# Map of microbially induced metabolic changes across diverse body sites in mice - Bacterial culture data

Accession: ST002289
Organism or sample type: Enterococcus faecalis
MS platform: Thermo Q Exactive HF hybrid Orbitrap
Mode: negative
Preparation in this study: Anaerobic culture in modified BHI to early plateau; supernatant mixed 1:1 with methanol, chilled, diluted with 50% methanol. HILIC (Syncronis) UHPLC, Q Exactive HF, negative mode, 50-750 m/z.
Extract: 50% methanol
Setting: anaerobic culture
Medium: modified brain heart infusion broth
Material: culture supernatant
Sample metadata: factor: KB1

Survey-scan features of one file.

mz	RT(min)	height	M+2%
484.985	7.04	1.8e4	-
678.992	7.04	1.5e4	-
556.046	7.04	1.2e4	-
309.024	7.04	1.2e4	-
530.863	7.05	1.7e4	-
112.979	7.05	1.2e4	-
409.309	7.05	1.1e4	-
113.007	7.06	8.3e4	-
376.186	7.06	3.7e4	-
112.995	7.06	1.5e4	-
256.919	7.06	1.2e4	-
478.850	7.06	1.2e4	-
287.970	7.06	1.1e4	-
112.993	7.07	1.5e4	-
112.963	7.08	1.0e5	-
159.869	7.08	4.9e4	-
420.072	7.08	3.7e4	-
239.076	7.08	3.7e4	-
249.807	7.08	3.0e4	-
471.280	7.08	2.8e4	-
569.255	7.08	1.5e4	-
466.077	7.09	6.8e4	9
113.007	7.12	1.1e5	-
555.966	7.12	2.0e4	-
429.947	7.12	2.0e4	-
503.953	7.12	1.9e4	-
356.138	7.12	1.8e4	-
318.148	7.12	1.7e4	-
100.040	7.12	1.3e4	-
233.095	7.12	1.3e4	-
455.050	7.12	1.1e4	-
419.992	7.13	8.5e4	-
319.075	7.13	8.5e4	-
293.973	7.13	8.1e4	-
232.004	7.13	7.8e4	-
299.113	7.13	7.2e4	12
401.196	7.13	6.2e4	-
487.979	7.13	4.5e4	-
367.978	7.13	4.1e4	-
206.001	7.13	3.1e4	-
299.991	7.13	3.0e4	-
435.965	7.13	3.0e4	-
260.056	7.13	2.9e4	-
397.018	7.13	2.4e4	-
387.062	7.13	2.3e4	-
429.216	7.13	2.1e4	-
288.122	7.13	1.9e4	-
273.989	7.13	1.4e4	-
623.953	7.13	1.4e4	-
129.962	7.13	1.3e4	-
217.029	7.13	1.3e4	-
188.035	7.13	1.3e4	-
571.940	7.13	1.1e4	-
361.960	7.14	3.4e4	-
345.119	7.14	2.1e4	-
482.051	7.14	1.8e4	-
399.090	7.14	1.8e4	-
149.042	7.14	1.3e4	-
357.213	7.14	1.2e4	-
113.007	7.15	6.4e4	-
112.977	7.15	1.7e4	-
497.934	7.15	1.6e4	-
112.978	7.15	1.3e4	-
192.928	7.16	3.4e4	-
248.079	7.16	1.3e4	-
343.197	7.16	1.1e4	-
331.103	7.17	5.1e4	-
331.106	7.19	1.0e5	-
112.963	7.19	8.0e4	-
102.948	7.20	9.3e4	-
113.007	7.20	8.0e4	-
352.085	7.20	3.4e4	12
414.064	7.20	2.8e4	-
364.186	7.20	2.8e4	-
239.103	7.20	1.5e4	-
228.798	7.20	1.5e4	-
188.932	7.21	5.2e4	-
316.737	7.21	5.0e4	-
318.736	7.21	2.5e4	-
226.799	7.21	1.9e4	-
191.928	7.21	1.9e4	-
328.902	7.21	1.4e4	-
90.009	7.21	1.1e4	-
299.918	7.22	2.0e4	-
551.317	7.22	1.9e4	-
342.876	7.22	1.9e4	-
112.977	7.22	1.3e4	-
331.106	7.23	1.2e5	-
260.915	7.23	1.6e4	-
224.802	7.25	1.1e5	-
159.869	7.25	8.3e4	-
249.807	7.25	5.8e4	-
261.123	7.25	4.5e4	-
226.801	7.25	3.4e4	-
112.995	7.25	1.5e4	-
112.960	7.25	1.2e4	-
402.116	7.26	3.1e4	-
112.993	7.26	1.3e4	-
215.103	7.26	1.2e4	-
320.160	7.26	1.1e4	-
194.891	7.26	1.1e4	-
384.173	7.27	1.3e4	-
316.186	7.28	6.0e4	-
191.931	7.28	2.5e4	-
277.118	7.28	1.2e4	-
105.989	7.31	7.0e4	-
331.103	7.31	6.8e4	-
431.228	7.31	3.4e4	-
144.943	7.31	3.0e4	-
391.197	7.31	1.8e4	-
422.150	7.32	2.0e4	-
357.213	7.32	1.6e4	-
354.163	7.33	8.2e4	-
372.212	7.33	3.6e4	-
300.134	7.33	1.8e4	-
430.027	7.36	1.3e4	-
299.121	7.37	3.9e4	-
146.082	7.38	3.2e4	-
333.074	7.38	2.6e4	-
358.197	7.38	2.2e4	-
455.100	7.38	1.6e4	-
397.975	7.38	1.1e4	-
378.165	7.38	1.1e4	-
235.108	7.40	9.0e4	-
342.177	7.40	5.7e4	-
255.131	7.40	5.5e4	-
252.045	7.40	2.2e4	-
272.160	7.40	1.9e4	-
140.985	7.40	1.6e4	-
303.095	7.40	1.6e4	-
289.955	7.40	1.5e4	-
320.032	7.40	1.4e4	-
257.161	7.40	1.4e4	-
303.166	7.40	1.3e4	-
347.121	7.40	1.1e4	-
387.113	7.41	7.8e4	-
279.134	7.41	7.3e4	-
388.182	7.41	2.4e4	-
329.988	7.41	2.3e4	-
452.014	7.41	1.8e4	-
156.063	7.41	1.7e4	-
386.239	7.41	1.3e4	-
283.957	7.41	1.1e4	-
84.990	7.42	8.6e4	-
383.121	7.42	8.0e4	-
332.014	7.42	5.7e4	-
325.995	7.42	5.3e4	8
465.171	7.42	5.2e4	-
384.027	7.42	5.2e4	-
228.084	7.42	2.6e4	-
270.035	7.42	2.5e4	-
238.024	7.42	2.2e4	-
400.001	7.42	2.2e4	-
153.032	7.42	2.2e4	-
202.048	7.42	2.1e4	-
142.981	7.42	1.9e4	-
347.977	7.42	1.5e4	-
533.158	7.42	1.4e4	-
451.108	7.42	1.3e4	-
397.068	7.42	1.2e4	-
560.274	7.43	1.5e4	-
388.147	7.43	1.3e4	-
103.003	7.43	1.3e4	-
161.045	7.45	2.6e4	-
135.970	7.47	4.1e4	-
398.189	7.47	3.5e4	-
341.107	7.47	3.4e4	-
350.170	7.47	2.2e4	-
121.913	7.47	1.9e4	-
184.072	7.47	1.8e4	-
297.144	7.47	1.7e4	-
401.239	7.47	1.4e4	-
545.280	7.49	1.4e4	-
366.105	7.49	1.1e4	-
113.007	7.50	3.2e4	-
213.123	7.50	2.7e4	-
129.016	7.50	1.2e4	-
369.224	7.50	1.1e4	-
265.118	7.51	8.0e4	-
153.031	7.51	2.8e4	-
249.807	7.51	2.5e4	-
387.223	7.52	2.1e4	-
201.037	7.52	1.6e4	-
401.128	7.54	9.1e4	-
105.960	7.54	4.1e4	-
245.095	7.54	3.4e4	-
749.348	7.54	3.2e4	-
85.999	7.54	1.6e4	-
318.148	7.54	1.2e4	-
373.004	7.55	6.6e4	-
284.098	7.55	4.6e4	-
372.212	7.55	4.4e4	-
111.020	7.55	2.9e4	-
166.054	7.56	8.8e4	-
235.108	7.56	2.8e4	-
304.132	7.56	1.4e4	-
291.145	7.57	5.7e4	-
298.176	7.57	1.3e4	-
328.044	7.59	1.1e5	-
274.176	7.59	1.1e5	-
